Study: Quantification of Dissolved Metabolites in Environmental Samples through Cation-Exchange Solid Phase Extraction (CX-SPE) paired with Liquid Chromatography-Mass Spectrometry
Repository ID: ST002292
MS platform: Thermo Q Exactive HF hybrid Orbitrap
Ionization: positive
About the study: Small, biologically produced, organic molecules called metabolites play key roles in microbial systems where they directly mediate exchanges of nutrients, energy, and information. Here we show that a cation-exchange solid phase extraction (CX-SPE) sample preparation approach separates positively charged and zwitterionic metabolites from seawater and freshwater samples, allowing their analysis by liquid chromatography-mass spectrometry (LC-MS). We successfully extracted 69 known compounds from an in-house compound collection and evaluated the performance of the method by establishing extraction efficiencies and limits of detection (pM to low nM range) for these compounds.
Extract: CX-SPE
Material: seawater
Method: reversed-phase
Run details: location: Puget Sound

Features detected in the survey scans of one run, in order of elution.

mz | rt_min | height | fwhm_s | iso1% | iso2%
198.004 | 5.32 | 6.5e4 | 3 | - | -
245.067 | 5.33 | 8.0e4 | 3 | - | -
350.083 | 5.33 | 2.0e5 | 3 | 23 | -
188.564 | 5.34 | 3.9e5 | 12 | - | -
202.180 | 5.34 | 1.5e5 | 3 | - | -
221.060 | 5.35 | 6.3e4 | 4 | - | -
157.122 | 5.35 | 4.1e5 | 3 | 10 | -
121.102 | 5.35 | 1.0e5 | 4 | - | -
159.578 | 5.35 | 9.4e4 | 3 | - | -
235.076 | 5.35 | 8.7e4 | 3 | - | -
300.112 | 5.35 | 8.4e4 | 3 | - | -
152.098 | 5.36 | 8.4e4 | 2 | - | -
302.212 | 5.37 | 6.8e4 | 3 | - | -
123.097 | 5.38 | 1.2e5 | 3 | - | -
463.230 | 5.38 | 7.7e4 | 3 | - | -
183.989 | 5.38 | 6.4e4 | 5 | - | -
302.115 | 5.40 | 9.0e4 | 2 | - | -
236.222 | 5.40 | 1.9e5 | 4 | - | -
191.164 | 5.41 | 3.8e5 | 4 | 10 | -
208.191 | 5.41 | 6.9e4 | 7 | - | -
213.146 | 5.41 | 2.7e5 | 4 | 10 | -
373.234 | 5.42 | 1.7e5 | 2 | - | -
183.989 | 5.44 | 7.0e4 | 2 | - | -
353.124 | 5.44 | 6.7e4 | 3 | - | -
188.128 | 5.45 | 1.2e5 | 4 | - | -
246.080 | 5.45 | 6.5e4 | 4 | - | -
290.212 | 5.46 | 6.6e4 | 5 | - | -
244.134 | 5.47 | 8.1e4 | 48 | - | -
188.564 | 5.48 | 3.7e5 | 4 | - | -
232.155 | 5.48 | 1.3e5 | 82 | - | -
183.989 | 5.48 | 6.9e4 | 3 | - | -
184.133 | 5.49 | 2.9e5 | 4 | 13 | -
191.070 | 5.49 | 4.5e5 | 3 | 11 | -
102.028 | 5.49 | 7.5e4 | 10 | - | -
102.041 | 5.49 | 6.5e4 | 4 | - | -
328.101 | 5.50 | 1.9e5 | 3 | 18 | -
196.170 | 5.50 | 1.3e5 | 22 | - | -
105.034 | 5.51 | 1.3e5 | 4 | - | -
181.086 | 5.51 | 7.1e4 | 4 | - | -
175.076 | 5.52 | 2.3e5 | 3 | 15 | -
